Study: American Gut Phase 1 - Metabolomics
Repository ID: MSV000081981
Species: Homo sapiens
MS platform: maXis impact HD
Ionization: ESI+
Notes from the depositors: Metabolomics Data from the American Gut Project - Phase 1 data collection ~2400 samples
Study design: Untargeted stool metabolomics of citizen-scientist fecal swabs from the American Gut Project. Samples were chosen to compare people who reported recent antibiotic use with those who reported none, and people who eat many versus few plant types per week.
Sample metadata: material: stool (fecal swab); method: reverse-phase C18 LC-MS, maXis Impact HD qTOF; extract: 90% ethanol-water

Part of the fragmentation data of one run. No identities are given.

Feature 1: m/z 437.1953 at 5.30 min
95.0880 : 10
171.1031 : 11
253.2124 : 9
277.0060 : 12
284.9529 : 10
370.1677 : 9
407.1190 : 15
407.1661 : 16
409.1553 : 11
411.6977 : 10
414.1699 : 8
417.3002 : 8
435.1925 : 11
437.1939 : 100

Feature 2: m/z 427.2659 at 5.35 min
142.0264 : 6
216.0619 : 6
254.2515 : 15
285.2423 : 100
286.2438 : 19
365.2073 : 9
408.2558 : 15
425.2533 : 4
427.2654 : 14

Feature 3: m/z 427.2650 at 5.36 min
198.0538 : 3
216.0631 : 11
254.2479 : 12
255.2485 : 4
285.2426 : 100
286.2464 : 18
287.2448 : 6
365.2068 : 7
366.2110 : 3
408.2522 : 28
409.2608 : 5
427.2631 : 15

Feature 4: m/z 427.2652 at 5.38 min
114.9952 : 7
151.0879 : 5
216.0665 : 5
254.2432 : 10
255.2486 : 7
285.2417 : 100
286.2464 : 28
300.1993 : 4
357.1390 : 4
365.2072 : 6
408.2505 : 15
409.2475 : 5
425.2327 : 5
427.2692 : 13

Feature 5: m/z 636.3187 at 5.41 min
143.0842 : 24
171.1205 : 25
199.1487 : 100
200.1513 : 29
239.1801 : 22
257.1919 : 60
259.1721 : 39
321.2434 : 30
497.2772 : 33
519.2621 : 27
557.3065 : 40
559.2736 : 55
560.2793 : 36
579.2794 : 32

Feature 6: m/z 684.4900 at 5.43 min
90.0683 : 11
151.1078 : 12
166.9697 : 16
175.0966 : 15
185.1504 : 14
323.2590 : 51
335.1650 : 36
357.1455 : 100
358.1548 : 12
359.1417 : 13
359.2241 : 12
650.4388 : 16
681.4607 : 16
684.4866 : 36

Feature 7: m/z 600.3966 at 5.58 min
87.0457 : 14
89.0587 : 12
99.0439 : 11
171.1380 : 57
172.1436 : 12
229.1516 : 11
253.2153 : 15
269.2433 : 11
294.1138 : 11
537.2667 : 13
593.8962 : 14
597.3041 : 31
598.3254 : 18
600.4011 : 100

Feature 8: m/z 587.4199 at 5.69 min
89.0598 : 4
133.0860 : 5
199.1697 : 100
200.1727 : 14
569.3889 : 17
570.3931 : 5
587.4200 : 13

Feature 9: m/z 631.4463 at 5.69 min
89.0597 : 5
133.0864 : 5
199.1695 : 100
200.1734 : 13
613.4148 : 11
614.4156 : 4
631.4476 : 14

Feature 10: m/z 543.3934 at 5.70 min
89.0601 : 4
133.0862 : 4
199.1696 : 100
200.1732 : 13
525.3636 : 16
526.3672 : 5
543.3922 : 8

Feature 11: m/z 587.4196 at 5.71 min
89.0600 : 5
133.0858 : 5
199.1695 : 100
200.1731 : 13
569.3891 : 13
570.3934 : 4
587.4200 : 12

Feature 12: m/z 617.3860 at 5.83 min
229.9210 : 23
245.9399 : 60
269.9346 : 36
287.9484 : 34
289.9439 : 25
290.9271 : 25
331.9554 : 34
351.9592 : 35
393.9696 : 66
455.9870 : 39
475.9916 : 28
477.9859 : 31
540.0068 : 100
558.0164 : 28

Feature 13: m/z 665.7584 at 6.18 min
89.0598 : 100
133.0846 : 87
177.1142 : 73
221.1410 : 23
227.2012 : 28
247.2059 : 30
291.2309 : 26
307.2593 : 24
451.2378 : 21
658.1071 : 30
660.4133 : 29
663.7754 : 31
664.1074 : 25
665.7535 : 54

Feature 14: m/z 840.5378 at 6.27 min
89.0607 : 2
133.0876 : 3
227.2012 : 11
228.2034 : 9
229.2062 : 3
639.3589 : 3
836.5834 : 8
837.5047 : 2
837.5912 : 4
838.0087 : 2
840.5374 : 100

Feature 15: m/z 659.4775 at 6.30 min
89.0602 : 5
133.0862 : 7
227.2009 : 100
228.2043 : 15
641.4487 : 9
642.4517 : 3
659.4776 : 16

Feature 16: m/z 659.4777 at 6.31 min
89.0601 : 5
133.0860 : 6
227.2010 : 100
228.2045 : 15
641.4474 : 9
642.4507 : 3
659.4773 : 16

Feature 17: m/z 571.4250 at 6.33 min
89.0601 : 3
133.0862 : 4
227.2009 : 100
228.2043 : 16
553.3958 : 14
554.3983 : 4
571.4251 : 8

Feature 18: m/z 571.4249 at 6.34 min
89.0599 : 4
133.0864 : 4
227.2010 : 100
228.2043 : 15
553.3949 : 13
554.3988 : 4
571.4250 : 8

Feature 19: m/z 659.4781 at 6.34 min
89.0600 : 5
133.0862 : 6
227.2011 : 100
228.2045 : 16
641.4476 : 10
642.4516 : 3
659.4776 : 16

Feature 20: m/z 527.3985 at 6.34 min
133.0862 : 3
227.2010 : 100
228.2044 : 15
509.3688 : 15
510.3735 : 5
527.3986 : 5

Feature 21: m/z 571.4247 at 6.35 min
89.0600 : 4
133.0859 : 4
227.2010 : 100
228.2043 : 16
553.3948 : 19
554.3987 : 6
571.4244 : 12

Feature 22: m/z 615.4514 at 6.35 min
89.0602 : 5
133.0862 : 4
227.2011 : 100
228.2046 : 16
597.4212 : 12
598.4245 : 4
615.4512 : 13

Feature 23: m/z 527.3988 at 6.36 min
227.2011 : 100
228.2045 : 16
509.3691 : 14
510.3723 : 4
527.3989 : 5

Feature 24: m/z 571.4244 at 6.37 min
89.0601 : 4
133.0863 : 4
227.2011 : 100
228.2046 : 16
553.3958 : 14
554.3985 : 4
571.4252 : 9

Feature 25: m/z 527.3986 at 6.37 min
133.0860 : 3
227.2011 : 100
228.2044 : 15
509.3690 : 14
510.3729 : 4
527.3993 : 4

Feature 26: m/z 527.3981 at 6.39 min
133.0863 : 3
227.2008 : 100
228.2044 : 15
509.3683 : 15
510.3727 : 4
527.3975 : 5

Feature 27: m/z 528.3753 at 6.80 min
89.0592 : 17
133.0849 : 19
144.0808 : 4
177.1145 : 7
227.2004 : 5
255.2314 : 100
256.2369 : 24
257.2340 : 5
509.4036 : 12
519.8576 : 7
520.3542 : 5
522.3290 : 4
525.3466 : 9
526.4308 : 13

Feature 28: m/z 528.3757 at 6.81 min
89.0611 : 14
131.0698 : 5
133.0848 : 20
177.1132 : 6
254.1426 : 4
255.2326 : 100
256.2348 : 21
509.4020 : 9
519.8635 : 8
520.3629 : 5
522.8500 : 4
525.3406 : 5
526.4285 : 6
528.3723 : 4

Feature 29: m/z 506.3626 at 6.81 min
89.0594 : 6
133.0859 : 9
177.1111 : 4
188.1073 : 4
227.2003 : 6
255.2321 : 100
256.2357 : 14
497.8498 : 3

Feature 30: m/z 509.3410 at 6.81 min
89.0597 : 11
133.0848 : 7
177.1114 : 7
227.1985 : 14
255.2317 : 100
256.2351 : 17
500.3330 : 4
507.2897 : 7
509.3391 : 4

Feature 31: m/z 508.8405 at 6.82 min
89.0596 : 8
133.0854 : 10
177.1121 : 6
221.1383 : 4
227.2010 : 9
255.2321 : 100
256.2345 : 14
497.8481 : 3
500.3287 : 4
507.2960 : 3

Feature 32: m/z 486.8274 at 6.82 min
89.0597 : 8
95.0870 : 4
133.0853 : 11
177.1104 : 7
211.2074 : 4
221.1442 : 3
255.2320 : 100
256.2364 : 20
353.2642 : 3
485.2717 : 4
485.3078 : 6

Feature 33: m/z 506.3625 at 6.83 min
89.0591 : 5
133.0871 : 11
177.1125 : 6
211.2069 : 4
221.1412 : 4
227.2013 : 9
255.2321 : 100
256.2370 : 14
497.8470 : 4
500.3317 : 7

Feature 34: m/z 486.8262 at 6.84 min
89.0605 : 7
95.0849 : 3
133.0871 : 9
211.2061 : 6
255.2327 : 100
256.2362 : 14
478.3130 : 3
485.3007 : 6

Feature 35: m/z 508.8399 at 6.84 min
89.0601 : 11
133.0861 : 11
177.1106 : 7
221.1385 : 4
227.2007 : 35
228.2057 : 3
255.2325 : 100
256.2356 : 22
497.8494 : 3
507.2933 : 3

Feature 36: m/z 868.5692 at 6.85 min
89.0613 : 2
133.0863 : 3
255.2323 : 13
256.2352 : 11
257.2362 : 4
639.3521 : 3
847.5867 : 2
864.6185 : 8
865.6138 : 3
866.6042 : 1
868.5687 : 100

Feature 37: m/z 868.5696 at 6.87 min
89.0593 : 1
133.0853 : 2
178.1151 : 1
255.2322 : 14
256.2354 : 12
257.2363 : 3
639.3535 : 2
864.6115 : 8
865.6153 : 4
866.6183 : 2
868.5693 : 100

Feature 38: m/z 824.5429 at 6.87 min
89.0609 : 1
133.0855 : 2
255.2316 : 10
256.2367 : 10
257.2371 : 3
595.3295 : 2
820.5912 : 6
821.5984 : 3
824.5432 : 100

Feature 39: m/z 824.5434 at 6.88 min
89.0604 : 1
255.2328 : 12
256.2359 : 9
257.2380 : 3
595.3303 : 3
820.5913 : 7
821.5947 : 3
824.5433 : 100

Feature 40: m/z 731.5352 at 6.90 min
89.0599 : 4
133.0859 : 7
255.2319 : 100
256.2355 : 18
713.5068 : 6
731.5352 : 18

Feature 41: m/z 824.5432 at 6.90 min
89.0589 : 2
255.2324 : 11
256.2361 : 10
257.2394 : 4
595.3328 : 3
820.5915 : 8
821.5923 : 3
822.5969 : 1
824.5436 : 100

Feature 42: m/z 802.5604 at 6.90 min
89.0602 : 4
133.0859 : 8
177.1129 : 5
255.2326 : 100
256.2352 : 16
387.3099 : 3
802.5573 : 7

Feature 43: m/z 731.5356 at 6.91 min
89.0601 : 5
133.0860 : 6
255.2325 : 100
256.2357 : 18
713.5048 : 10
714.5102 : 4
731.5358 : 29

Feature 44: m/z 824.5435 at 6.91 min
89.0602 : 1
133.0873 : 1
255.2324 : 11
256.2357 : 7
257.2384 : 5
595.3343 : 3
803.5613 : 2
820.5898 : 8
821.5944 : 4
824.5427 : 100

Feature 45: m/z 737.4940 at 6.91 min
735.4876 : 100
737.4942 : 10

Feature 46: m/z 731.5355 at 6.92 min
89.0601 : 5
133.0859 : 7
255.2322 : 100
256.2359 : 17
713.5060 : 10
714.5080 : 4
731.5354 : 31

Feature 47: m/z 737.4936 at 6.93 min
735.4879 : 100
737.4946 : 11

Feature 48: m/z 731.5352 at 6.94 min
89.0602 : 6
133.0862 : 6
255.2323 : 100
256.2357 : 18
713.5066 : 6
731.5346 : 18

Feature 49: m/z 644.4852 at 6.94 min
89.0604 : 5
133.0862 : 5
255.2324 : 100
256.2359 : 19
625.4534 : 10
626.4559 : 4
642.4803 : 36
644.4847 : 3

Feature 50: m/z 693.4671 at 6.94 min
691.4612 : 100
693.4681 : 10

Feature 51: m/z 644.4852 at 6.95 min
89.0600 : 4
133.0860 : 5
255.2321 : 100
256.2357 : 19
625.4520 : 10
626.4559 : 4
642.4789 : 39
644.4852 : 4

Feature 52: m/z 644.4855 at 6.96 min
89.0602 : 5
133.0862 : 5
255.2323 : 100
256.2357 : 19
625.4536 : 11
626.4578 : 4
642.4796 : 38
644.4854 : 4

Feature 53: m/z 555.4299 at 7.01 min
255.2322 : 100
256.2353 : 17
537.4006 : 15
538.4035 : 4
555.4294 : 7

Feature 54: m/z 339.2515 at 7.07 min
89.0599 : 3
122.0939 : 3
229.1932 : 3
233.2215 : 2
258.2381 : 2
268.2990 : 3
330.1635 : 5
337.1537 : 3
337.2442 : 3
339.2480 : 100

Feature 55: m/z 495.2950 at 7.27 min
89.0578 : 26
171.1401 : 9
177.1017 : 10
187.1131 : 11
233.2266 : 17
255.2352 : 12
285.2019 : 11
433.2833 : 10
435.2417 : 8
435.2706 : 23
435.3149 : 10
437.3015 : 21
493.3164 : 33
495.2923 : 100

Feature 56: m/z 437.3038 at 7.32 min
98.9834 : 100
115.0793 : 9
121.1021 : 15
165.1507 : 6
189.1664 : 6
191.0444 : 7
223.1392 : 6
250.0030 : 8
269.2440 : 18
317.2453 : 17
377.2674 : 14
378.2652 : 8
378.7987 : 8
435.3066 : 8

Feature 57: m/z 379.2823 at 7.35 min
84.0423 : 3
89.0609 : 3
95.0831 : 2
141.1313 : 3
151.0243 : 2
151.0956 : 3
178.9954 : 3
227.2026 : 11
275.2615 : 2
322.3157 : 4
340.9124 : 2
347.2953 : 3
377.2260 : 3
379.2816 : 100

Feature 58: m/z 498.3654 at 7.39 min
89.0597 : 6
95.0868 : 4
133.0844 : 9
177.1134 : 5
221.1388 : 3
239.2358 : 8
283.2634 : 100
284.2700 : 19
479.3951 : 12
489.8562 : 5
492.3286 : 4
495.3315 : 5
496.3326 : 4
496.4220 : 3

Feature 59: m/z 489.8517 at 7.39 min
85.1014 : 3
89.0586 : 10
102.0551 : 13
133.0861 : 10
171.1371 : 30
172.1411 : 3
177.1118 : 3
219.2084 : 5
221.1164 : 4
283.2623 : 100
284.2663 : 18
488.2985 : 5

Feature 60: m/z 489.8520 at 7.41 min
89.0613 : 7
95.0867 : 5
102.0544 : 4
133.0871 : 9
155.1008 : 4
171.1377 : 14
172.1416 : 4
283.2653 : 100
284.2648 : 20

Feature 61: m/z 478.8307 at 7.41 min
87.0432 : 3
89.0596 : 18
133.0856 : 10
177.1157 : 5
239.2330 : 4
269.2433 : 4
283.2641 : 100
284.2678 : 15

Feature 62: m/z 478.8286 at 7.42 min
89.0604 : 14
133.0860 : 16
155.1007 : 3
177.1134 : 6
221.1362 : 6
239.2357 : 5
283.2639 : 100
284.2668 : 14

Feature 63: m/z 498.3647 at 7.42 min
89.0599 : 7
133.0853 : 7
239.2388 : 8
283.2637 : 100
284.2670 : 19
492.3275 : 4
496.4197 : 3

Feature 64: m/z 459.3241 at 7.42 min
89.0592 : 14
133.0847 : 21
177.1118 : 10
221.1396 : 4
265.1701 : 3
283.2641 : 100
284.2664 : 24
307.2649 : 6
457.3494 : 21

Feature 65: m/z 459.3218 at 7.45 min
80.0532 : 3
85.1037 : 3
87.0436 : 3
89.0606 : 21
97.1017 : 5
133.0876 : 19
134.0934 : 3
177.1138 : 18
199.1740 : 4
265.1643 : 3
283.2628 : 100
284.2671 : 15
457.3461 : 7

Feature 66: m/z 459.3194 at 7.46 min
85.1027 : 6
87.0430 : 4
89.0610 : 27
95.0868 : 6
131.0681 : 4
133.0855 : 29
177.1125 : 8
221.1398 : 7
239.2363 : 7
240.1124 : 4
283.2628 : 100
284.2670 : 22
285.2660 : 4
457.3449 : 7

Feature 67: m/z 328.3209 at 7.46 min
83.0845 : 5
95.0899 : 6
97.1024 : 11
137.1333 : 7
139.1603 : 6
165.1092 : 8
177.1153 : 5
273.1583 : 5
274.1706 : 7
310.3151 : 15
311.2537 : 5
311.3088 : 17
326.3766 : 14
328.3246 : 100

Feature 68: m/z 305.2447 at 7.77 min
83.0827 : 10
95.0860 : 9
175.1446 : 8
176.0724 : 11
216.1095 : 5
303.1341 : 5
305.2410 : 100

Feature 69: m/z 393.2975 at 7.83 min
83.0837 : 6
84.9391 : 6
86.0946 : 7
111.1149 : 5
132.1053 : 7
173.1320 : 5
175.1368 : 6
217.1940 : 7
229.1930 : 6
292.1446 : 6
318.3323 : 5
353.2706 : 6
382.1863 : 8
393.2991 : 100

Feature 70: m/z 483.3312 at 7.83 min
481.3505 : 100
483.3282 : 21

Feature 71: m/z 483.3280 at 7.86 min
299.1530 : 3
299.3099 : 3
361.3215 : 5
422.3252 : 4
464.2794 : 3
480.3918 : 3
481.2516 : 4
481.3511 : 100
483.3294 : 56

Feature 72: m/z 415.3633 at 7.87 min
119.0903 : 7
135.0825 : 6
151.0747 : 100
152.0826 : 8
177.0727 : 5
191.0843 : 7
191.1050 : 16
205.1264 : 10
293.2192 : 6
297.2857 : 9
309.2774 : 19
355.3000 : 6
413.2962 : 8
415.3650 : 7

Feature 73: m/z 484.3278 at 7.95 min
81.0720 : 9
87.0436 : 7
89.0583 : 12
124.0807 : 6
171.1371 : 9
172.1395 : 8
199.1233 : 6
210.1157 : 7
221.1399 : 7
311.2939 : 100
312.2928 : 21
355.3394 : 6
476.3562 : 9
482.3969 : 8

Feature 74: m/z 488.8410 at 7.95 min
89.0597 : 12
102.0573 : 11
133.0851 : 25
171.1377 : 43
199.1659 : 37
227.2022 : 30
255.2294 : 12
283.2646 : 12
297.2798 : 49
309.2535 : 10
311.2943 : 100
445.8477 : 17
447.2935 : 14
484.3327 : 13

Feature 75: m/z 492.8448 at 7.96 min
87.0435 : 3
89.0612 : 16
131.0702 : 3
133.0881 : 10
137.1322 : 3
171.1370 : 11
172.1389 : 4
177.1121 : 9
199.1701 : 15
227.2008 : 10
297.2736 : 6
311.2942 : 100
312.2980 : 18
484.3293 : 8

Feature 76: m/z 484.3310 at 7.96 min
81.0714 : 3
83.0862 : 4
89.0600 : 8
95.0857 : 3
133.0854 : 11
166.0907 : 4
171.1355 : 4
199.1406 : 3
227.1970 : 5
267.2694 : 6
311.2945 : 100
312.3027 : 17
340.2001 : 4
482.4045 : 7

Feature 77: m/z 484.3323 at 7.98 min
83.0836 : 4
87.0430 : 4
89.0608 : 16
133.0875 : 9
177.1146 : 6
210.1176 : 6
228.2047 : 4
311.2947 : 100
312.2986 : 31
340.2093 : 5
481.2703 : 4
481.3570 : 5
482.3709 : 5
482.4006 : 4

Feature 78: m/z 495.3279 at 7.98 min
89.0597 : 14
95.0864 : 4
133.0841 : 14
177.1136 : 13
267.2704 : 4
311.2947 : 100
312.2987 : 21
495.3234 : 60

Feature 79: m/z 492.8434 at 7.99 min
89.0592 : 8
131.0704 : 3
133.0861 : 11
171.1359 : 4
177.1128 : 8
227.2010 : 7
267.2676 : 3
297.2817 : 5
311.2953 : 100
312.2955 : 13

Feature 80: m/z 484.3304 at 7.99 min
85.1046 : 4
89.0600 : 8
95.0833 : 4
133.0848 : 14
177.1117 : 8
188.1062 : 5
221.1357 : 5
232.1381 : 4
267.2659 : 5
311.2938 : 100
312.2979 : 26
313.2885 : 3
481.2578 : 4
481.3480 : 5

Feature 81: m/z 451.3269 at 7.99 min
89.0609 : 25
97.1018 : 8
133.0855 : 20
134.0892 : 5
157.0885 : 6
171.1370 : 6
172.1491 : 6
177.1149 : 13
183.1746 : 10
227.2005 : 13
265.1670 : 7
311.2944 : 100
312.2984 : 21
449.2006 : 9

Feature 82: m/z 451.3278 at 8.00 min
89.0621 : 19
90.0643 : 5
98.9842 : 13
133.0871 : 20
139.1443 : 4
155.1489 : 4
171.1399 : 6
177.1105 : 19
178.9508 : 4
290.1118 : 4
311.2947 : 100
312.3014 : 9
377.2200 : 4
396.3800 : 4

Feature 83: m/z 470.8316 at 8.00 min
85.0683 : 3
89.0594 : 27
95.0873 : 4
133.0850 : 16
177.1097 : 6
311.2944 : 100
312.2955 : 13
313.3023 : 4
336.3041 : 3

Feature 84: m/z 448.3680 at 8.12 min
119.0757 : 3
135.1234 : 6
151.0806 : 3
163.1102 : 4
183.1748 : 8
251.1960 : 3
254.8571 : 6
311.2949 : 100
312.2999 : 21
359.0288 : 4
387.7272 : 3
388.2404 : 3
430.3387 : 3
446.2842 : 3

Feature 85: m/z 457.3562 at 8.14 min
87.0431 : 10
111.1260 : 7
137.1328 : 5
150.0973 : 6
165.0934 : 4
183.1712 : 4
193.1447 : 6
298.2546 : 4
311.2951 : 100
312.2953 : 16
345.2095 : 6
439.3441 : 6
455.3299 : 5
457.3502 : 96

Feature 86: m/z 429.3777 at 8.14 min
81.0724 : 4
119.0863 : 4
148.1044 : 7
150.1397 : 4
165.0916 : 59
166.0980 : 7
175.1080 : 4
177.0839 : 4
205.1227 : 10
311.2937 : 100
312.2987 : 12
385.3212 : 5
413.3496 : 5
427.4011 : 4

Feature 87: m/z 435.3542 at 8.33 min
85.1013 : 4
89.0593 : 5
98.9845 : 100
133.0863 : 8
179.0005 : 6
189.0831 : 4
266.2566 : 4
303.1138 : 5
311.2946 : 51
312.2964 : 15
313.2964 : 6
417.3462 : 10
420.3305 : 4
433.3020 : 6

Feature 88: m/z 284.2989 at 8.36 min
89.0580 : 11
96.0908 : 7
111.0464 : 7
209.8871 : 6
236.8740 : 5
242.2948 : 8
284.2957 : 100

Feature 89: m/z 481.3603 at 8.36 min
89.0600 : 6
123.1155 : 5
126.0237 : 9
167.1318 : 9
218.8701 : 5
237.1874 : 5
283.2606 : 14
311.2879 : 5
374.3423 : 7
381.3554 : 5
427.9583 : 8
478.3939 : 5
479.3314 : 33
481.3549 : 100

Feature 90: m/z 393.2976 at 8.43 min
109.1027 : 4
110.1055 : 2
147.1180 : 2
149.0237 : 16
150.0287 : 2
167.0354 : 3
192.8853 : 3
201.1617 : 2
343.3485 : 1
387.9632 : 2
391.2444 : 2
391.2981 : 4
393.2951 : 100

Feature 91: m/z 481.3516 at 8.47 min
87.0401 : 3
130.0703 : 3
163.0919 : 4
171.0349 : 3
172.1412 : 3
212.0925 : 3
227.2080 : 5
233.1768 : 3
283.2556 : 3
378.3025 : 3
461.3663 : 4
465.4356 : 3
467.3640 : 3
481.3499 : 100
